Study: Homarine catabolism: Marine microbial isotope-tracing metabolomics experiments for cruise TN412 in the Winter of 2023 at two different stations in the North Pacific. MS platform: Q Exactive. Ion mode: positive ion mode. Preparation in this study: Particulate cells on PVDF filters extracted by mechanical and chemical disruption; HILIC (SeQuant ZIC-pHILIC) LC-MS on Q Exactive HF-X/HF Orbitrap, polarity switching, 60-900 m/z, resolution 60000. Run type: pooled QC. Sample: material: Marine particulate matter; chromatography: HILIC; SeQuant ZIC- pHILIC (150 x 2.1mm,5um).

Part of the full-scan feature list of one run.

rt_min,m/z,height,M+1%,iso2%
7.79,88.051,4.2e4,-,-
7.79,139.087,4.2e4,-,-
7.79,87.092,3.9e4,-,-
7.79,135.067,3.6e4,-,-
7.79,231.134,3.3e4,-,-
7.79,99.092,2.9e4,-,-
7.79,230.140,2.9e4,-,-
7.82,173.128,1.8e5,-,-
7.82,236.073,7.5e4,-,-
7.82,91.051,3.2e4,-,-
7.84,217.089,4.2e4,-,-
7.84,183.071,2.8e4,-,-
7.85,189.123,7.7e4,-,-
7.85,112.175,3.8e4,-,-
7.87,355.368,3.3e4,-,-
7.89,179.005,3.5e5,-,-
7.89,192.123,5.0e4,-,-
7.90,212.033,9.1e4,-,-
7.90,147.080,2.8e4,-,-
7.95,93.022,7.3e4,-,-
7.95,98.060,3.2e4,-,-
7.96,82.538,5.3e4,-,-
7.96,174.113,4.4e4,-,-
7.98,445.165,1.1e5,-,-
7.98,62.982,7.9e4,-,-
7.98,152.047,4.9e4,-,-
7.98,215.088,3.9e4,-,-
7.98,198.124,3.1e4,-,-
7.99,102.128,4.6e4,-,-
7.99,222.113,3.5e4,-,-
7.99,148.039,2.9e4,-,-
7.99,78.956,2.9e4,-,-
8.01,113.109,1.5e5,-,-
8.02,121.090,6.1e4,-,-
8.02,117.755,5.5e4,-,-
8.02,315.158,5.2e4,-,-
8.02,118.419,4.7e4,-,-
8.02,244.118,4.6e4,-,-
8.02,251.054,4.6e4,-,-
8.02,150.027,3.7e4,-,-
8.02,106.065,3.0e4,-,-
8.04,392.288,4.1e4,-,-
8.04,209.084,3.3e4,-,-
8.05,141.066,1.9e5,-,-
8.05,97.089,3.5e4,-,-
8.07,176.139,2.3e5,-,-
8.07,122.100,5.8e4,-,-
8.08,354.051,2.9e5,-,-
8.08,183.077,1.3e5,-,-
8.08,122.094,1.1e5,-,-
8.08,105.045,4.8e4,-,-
8.10,204.123,2.3e5,13,-
8.10,251.991,2.3e5,-,-
8.10,242.150,1.8e5,-,-
8.10,180.052,7.6e4,-,-
8.10,118.181,4.4e4,-,-
8.10,94.546,3.2e4,-,-
8.11,123.103,1.3e5,-,-
8.11,383.218,5.2e4,-,-
8.11,354.099,5.0e4,-,-
8.11,143.049,4.0e4,-,-
8.11,228.232,3.9e4,-,-
8.11,356.191,3.8e4,-,-
8.11,144.102,3.6e4,-,-
8.13,86.097,2.2e5,-,-
8.13,130.086,5.9e4,-,-
8.13,288.944,5.2e4,-,-
8.14,155.054,1.2e5,-,-
8.14,310.926,3.0e4,-,-
8.16,133.072,1.2e5,-,-
8.16,392.288,4.0e4,-,-
8.16,166.975,3.4e4,-,-
8.16,91.042,3.4e4,-,-
8.17,113.071,3.5e5,-,-
8.17,125.071,3.4e5,-,-
8.17,152.082,3.0e5,-,-
8.17,138.066,3.0e5,-,-
8.17,166.098,2.9e5,-,-
8.17,114.066,2.8e5,-,-
8.17,128.082,2.8e5,-,-
8.17,165.114,2.7e5,-,-
8.17,109.076,2.6e5,-,-
8.17,108.056,2.6e5,-,-
8.17,111.092,2.5e5,-,-
8.17,89.071,2.4e5,-,-
8.17,176.093,2.2e5,-,-
8.17,232.119,2.1e5,-,-
8.17,103.087,1.8e5,-,-
8.17,87.056,1.8e5,-,-
8.17,127.087,1.7e5,-,-
8.17,195.088,1.7e5,-,-
8.17,222.134,1.6e5,-,-
8.17,195.124,1.5e5,-,-
8.17,100.040,1.4e5,-,-
8.17,96.056,1.4e5,-,-
8.17,124.051,1.3e5,-,-
8.17,233.114,1.2e5,-,-
8.17,99.092,1.1e5,-,-
8.17,144.077,1.1e5,-,-
8.17,111.067,9.6e4,-,-
8.17,85.040,9.5e4,-,-
8.17,244.119,8.7e4,-,-
8.17,166.108,7.5e4,-,-
8.17,217.107,7.4e4,-,-
8.17,114.055,6.5e4,-,-
8.17,161.092,5.0e4,-,-
8.17,343.296,4.6e4,-,-
8.17,130.061,3.8e4,-,-
8.17,282.030,3.8e4,-,-
8.17,60.058,3.5e4,-,-
8.20,91.051,3.1e4,-,-
8.20,243.153,2.9e4,-,-
8.23,152.057,1.5e5,-,-
8.23,157.097,1.5e5,-,-
8.25,125.038,2.0e5,-,-
8.25,399.109,7.4e4,-,-
8.25,268.104,5.1e4,-,-
8.25,149.117,3.8e4,-,-
8.25,97.089,3.6e4,-,-
8.25,230.248,3.5e4,-,-
8.25,492.324,2.9e4,-,-
8.25,315.301,2.9e4,-,-
8.27,133.032,6.9e4,-,-
8.27,423.183,3.7e4,-,-
8.28,130.050,3.0e5,-,-
8.28,150.058,2.6e5,-,-
8.28,164.136,3.0e4,-,-
8.30,113.110,1.4e5,-,-
8.30,109.102,3.0e4,-,-
8.30,137.027,3.0e4,-,-
8.31,226.180,3.2e4,-,-
8.33,186.039,1.7e5,11,-
8.33,193.021,3.2e4,-,-
8.33,233.038,3.0e4,-,-
8.33,171.138,2.9e4,-,-
8.36,170.970,3.6e4,-,-
8.36,146.081,3.1e4,-,-
8.37,128.071,5.5e4,-,-
8.37,207.059,3.2e4,-,-
8.39,138.043,4.9e4,-,-
8.39,251.054,4.5e4,-,-
8.40,95.050,6.8e4,-,-
8.40,152.071,3.8e4,-,-
8.42,307.044,3.9e4,-,-
8.43,269.088,6.5e4,-,-
8.45,123.021,5.4e4,-,-
8.46,137.046,3.0e5,-,-
8.46,160.097,2.1e5,10,-
8.46,291.070,8.7e4,-,-
8.46,113.000,6.9e4,-,-
8.48,60.058,3.4e4,-,-
8.48,111.805,3.1e4,-,-
8.51,175.098,3.5e5,-,-
8.51,146.075,3.4e5,-,-
8.51,164.093,3.4e5,-,-
8.51,128.082,3.2e5,-,-
8.51,166.098,3.1e5,-,-
8.51,178.109,3.0e5,-,-
8.51,89.071,2.9e5,-,-
8.51,165.114,2.8e5,-,-
8.51,127.087,2.5e5,-,-
8.51,114.066,2.5e5,-,-
8.51,87.092,2.4e5,-,-
8.51,111.056,2.3e5,-,-
8.51,100.051,2.2e5,-,-
8.51,108.056,2.2e5,-,-
8.51,111.092,2.1e5,-,-
8.51,148.087,2.1e5,-,-
8.51,87.056,2.0e5,-,-
8.51,232.119,2.0e5,-,-
8.51,176.093,2.0e5,-,-
8.51,109.076,2.0e5,-,-
8.51,100.040,1.9e5,-,-
8.51,195.124,1.7e5,-,-
8.51,138.103,1.7e5,-,-
8.51,195.088,1.6e5,-,-
8.51,141.066,1.5e5,-,-
8.51,139.087,1.5e5,-,-
8.51,143.082,1.4e5,-,-
8.51,129.066,1.3e5,-,-
8.51,144.077,1.3e5,-,-
8.51,236.114,1.2e5,-,-
8.51,99.092,1.2e5,-,-
8.51,123.056,1.1e5,-,-
8.51,111.067,1.1e5,-,-
8.51,233.114,1.1e5,-,-
8.51,135.067,1.1e5,-,-
8.51,231.135,1.0e5,-,-
8.51,114.055,9.5e4,-,-
8.51,96.056,8.9e4,-,-
8.51,129.077,7.9e4,-,-
8.51,172.109,7.9e4,-,-
8.51,120.056,7.8e4,-,-
8.51,273.147,7.2e4,-,-
8.51,107.061,7.1e4,-,-
8.51,121.076,7.0e4,-,-
8.51,125.090,5.4e4,-,-
8.51,186.124,5.3e4,-,-
8.51,60.056,4.7e4,-,-
8.51,160.108,4.2e4,-,-
